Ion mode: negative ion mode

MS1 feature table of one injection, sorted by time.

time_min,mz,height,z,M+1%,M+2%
16.97,121.029,5.1e0,-,-,-
16.97,117.668,3.0e0,-,-,-
16.97,365.056,2.0e0,-,-,-
16.99,169.880,1.6e1,-,-,-
16.99,123.904,8.1e0,-,-,-
16.99,156.896,5.1e0,-,-,-
17.00,132.925,1.7e1,-,-,-
17.00,134.899,1.4e1,-,-,-
17.00,116.028,7.3e0,-,-,-
17.00,142.881,7.1e0,-,-,-
17.00,132.991,6.4e0,-,-,-
17.00,133.023,4.1e0,-,-,-
17.00,117.724,4.1e0,-,-,-
17.02,426.133,2.0e0,-,-,-
17.04,113.991,9.1e0,-,-,-
17.04,568.963,6.1e0,-,-,-
17.04,117.214,5.1e0,-,-,-
17.06,218.992,5.1e0,-,-,-
17.07,425.097,6.1e0,-,-,-
17.09,118.989,2.0e0,-,-,-
17.09,221.828,2.0e0,-,-,-
17.11,294.187,1.0e1,-,-,-
17.11,116.841,5.0e0,-,-,-
17.11,119.384,3.0e0,-,-,-
17.14,118.932,1.1e1,-,-,-
17.14,502.131,3.0e0,-,-,-
17.16,128.037,6.1e0,-,-,-
17.16,593.188,5.1e0,-,-,-
17.16,112.935,3.5e0,-,-,-
17.16,805.632,3.0e0,-,-,-
17.16,100.521,2.0e0,-,-,-
17.16,809.173,2.0e0,-,-,-
17.17,325.186,1.6e1,-,-,-
17.17,117.839,5.1e0,-,-,-
17.17,136.893,5.1e0,-,-,-
17.19,116.097,1.6e1,-,-,-
17.19,167.877,7.6e0,-,-,-
17.19,116.466,5.1e0,-,-,-
17.19,114.979,2.0e0,-,-,-
17.21,101.145,3.0e0,-,-,-
17.21,288.986,3.0e0,-,-,-
17.23,128.037,6.1e0,-,-,-
17.23,927.259,5.1e0,-,-,-
17.23,185.913,3.0e0,-,-,-
17.23,318.992,2.0e0,-,-,-
17.24,166.990,6.1e0,-,-,-
17.26,144.885,6.1e0,-,-,-
17.26,116.323,3.2e0,-,-,-
17.26,113.738,3.0e0,-,-,-
17.26,121.028,3.0e0,-,-,-
17.26,141.926,3.0e0,-,-,-
17.28,201.863,1.3e1,-,-,-
17.28,117.509,5.1e0,-,-,-
17.28,113.514,3.0e0,-,-,-
17.28,239.067,3.0e0,-,-,-
17.29,113.116,3.0e0,-,-,-
17.29,158.900,3.0e0,-,-,-
17.29,135.973,3.0e0,-,-,-
17.31,134.896,1.3e1,-,-,-
17.31,168.989,1.0e1,-,-,-
17.31,113.255,4.1e0,-,-,-
17.31,141.926,3.0e0,-,-,-
17.33,184.865,8.3e0,-,-,-
17.33,167.886,7.0e0,-,-,-
17.33,183.129,3.0e0,-,-,-
17.33,117.094,2.6e0,-,-,-
17.34,132.995,7.1e0,-,-,-
17.34,116.485,4.1e0,-,-,-
17.34,101.184,4.1e0,-,-,-
17.34,159.892,4.1e0,-,-,-
17.38,925.249,1.7e1,-,-,-
17.38,294.185,1.6e1,-,-,-
17.40,713.193,1.3e1,-,-,-
17.41,325.183,1.1e1,-,-,-
17.41,102.934,9.1e0,-,-,-
17.43,116.795,5.0e0,-,-,-
17.43,171.877,4.7e0,-,-,-
17.43,117.610,2.0e0,-,-,-
17.46,166.993,6.1e0,-,-,-
17.46,695.567,5.1e0,-,-,-
17.46,299.246,3.3e0,-,-,-
17.48,144.883,7.1e0,-,-,-
17.48,637.135,7.1e0,-,-,-
17.48,469.005,3.0e0,-,-,-
17.50,114.993,5.1e0,-,-,-
17.50,251.048,4.1e0,-,-,-
17.50,162.897,4.1e0,-,-,-
17.50,116.427,3.0e0,-,-,-
17.51,113.990,1.3e1,-,-,-
17.51,116.855,5.1e0,-,-,-
17.51,154.946,4.1e0,-,-,-
17.51,116.258,4.1e0,-,-,-
17.51,100.713,3.0e0,-,-,-
17.53,398.233,4.1e0,-,-,-
17.57,691.554,6.1e0,-,-,-
17.57,158.887,4.1e0,-,-,-
17.57,186.999,2.0e0,-,-,-
17.58,132.926,1.4e1,-,-,-
17.58,714.193,8.1e0,-,-,-
17.58,501.133,4.1e0,-,-,-
17.60,114.043,4.1e0,-,-,-
17.60,101.580,2.0e0,-,-,-
17.62,169.878,1.3e1,-,-,-
17.62,116.102,6.8e0,-,-,-
17.62,418.966,6.1e0,-,-,-
17.63,132.993,9.1e0,-,-,-
17.65,325.186,1.1e1,-,-,-
17.70,333.937,1.2e1,-,-,-
17.72,741.867,1.1e1,-,-,-
17.72,265.950,9.1e0,-,-,-
17.72,961.808,8.1e0,-,-,-
17.75,125.931,1.1e1,-,-,-
17.75,791.203,7.1e0,-,-,-
17.77,114.937,1.5e1,-,-,-
17.77,552.866,1.5e1,-,-,-
17.77,640.918,1.2e1,-,-,-
17.91,219.870,1.8e1,-,-,-
17.96,278.858,1.8e1,-,-,-
17.96,145.932,1.7e1,-,-,-
17.97,745.535,1.4e1,-,-,-
18.01,787.485,1.8e1,-,-,-
18.06,192.891,1.6e1,-,-,-
18.06,610.626,1.5e1,-,-,-
18.06,186.886,1.5e1,-,-,-
18.11,296.791,1.7e1,-,-,-
18.13,609.659,1.6e1,-,-,-
18.13,174.878,1.4e1,-,-,-
18.13,442.695,1.2e1,-,-,-
18.16,426.743,1.7e1,-,-,-
18.18,186.891,1.4e1,-,-,-
18.18,257.830,1.3e1,-,-,-
18.18,248.820,1.2e1,-,-,-
18.19,590.575,1.7e1,-,-,-
18.21,390.826,1.5e1,-,-,-
18.25,594.595,1.7e1,-,-,-
18.25,636.582,1.5e1,-,-,-
18.26,709.523,1.6e1,-,-,-
18.26,509.606,1.1e1,-,-,-
18.28,402.720,1.7e1,-,-,-
18.30,459.782,1.3e1,-,-,-
18.31,142.898,1.3e1,-,-,-
18.31,335.771,1.1e1,-,-,-
18.33,140.904,1.7e1,-,-,-
18.33,334.762,9.4e0,-,-,-
18.35,574.698,1.0e1,-,-,-
18.36,219.833,1.6e1,-,-,-
18.36,541.732,1.0e1,-,-,-
18.36,684.614,8.1e0,-,-,-
18.40,379.718,1.7e1,-,-,-
18.40,359.729,1.5e1,-,-,-
18.42,402.715,1.5e1,-,-,-
18.43,523.620,1.3e1,-,-,-
18.43,260.824,1.3e1,-,-,-
18.43,378.735,1.3e1,-,-,-
18.43,648.643,1.0e1,-,-,-
18.45,218.827,1.7e1,-,-,-
18.45,251.818,7.1e0,-,-,-
18.47,452.686,1.4e1,-,-,-
18.47,390.824,1.3e1,-,-,-
18.47,682.639,7.1e0,-,-,-
18.47,645.627,7.1e0,-,-,-
18.47,741.472,4.1e0,-,-,-
18.48,270.867,8.1e0,-,-,-
18.48,405.706,7.1e0,-,-,-
18.48,517.675,7.1e0,-,-,-
18.48,186.889,7.1e0,-,-,-
18.48,232.819,6.5e0,-,-,-
18.50,259.827,1.2e1,-,-,-
18.50,784.444,7.1e0,-,-,-
18.50,397.706,6.1e0,-,-,-
18.50,500.787,6.1e0,-,-,-
18.52,296.791,1.3e1,-,-,-
18.53,366.731,1.5e1,-,-,-
18.53,187.894,1.3e1,-,-,-
18.53,637.600,8.1e0,-,-,-
18.55,298.800,1.6e1,-,-,-
18.55,219.828,1.2e1,-,-,-
18.55,506.598,6.1e0,-,-,-
18.59,359.717,1.8e1,-,-,-
18.64,666.528,6.1e0,-,-,-
18.65,145.899,9.3e0,-,-,-
18.67,364.724,1.4e1,-,-,-
18.67,240.873,8.6e0,-,-,-
18.69,720.572,7.1e0,-,-,-
18.69,679.637,5.1e0,-,-,-
18.72,220.834,1.5e1,-,-,-
18.72,218.826,1.4e1,-,-,-
18.72,527.676,1.1e1,-,-,-
18.74,217.833,1.7e1,-,-,-
18.74,188.885,1.4e1,-,-,-
18.74,447.691,1.3e1,-,-,-
18.74,542.620,5.1e0,-,-,-
18.76,366.729,1.1e1,-,-,-
18.76,235.825,5.1e0,-,-,-
18.77,363.717,1.5e1,-,-,-
18.77,390.830,1.2e1,-,-,-
18.77,431.674,7.7e0,-,-,-
18.79,389.818,7.1e0,-,-,-
18.81,190.890,1.6e1,-,-,-
18.81,145.903,1.0e1,-,-,-
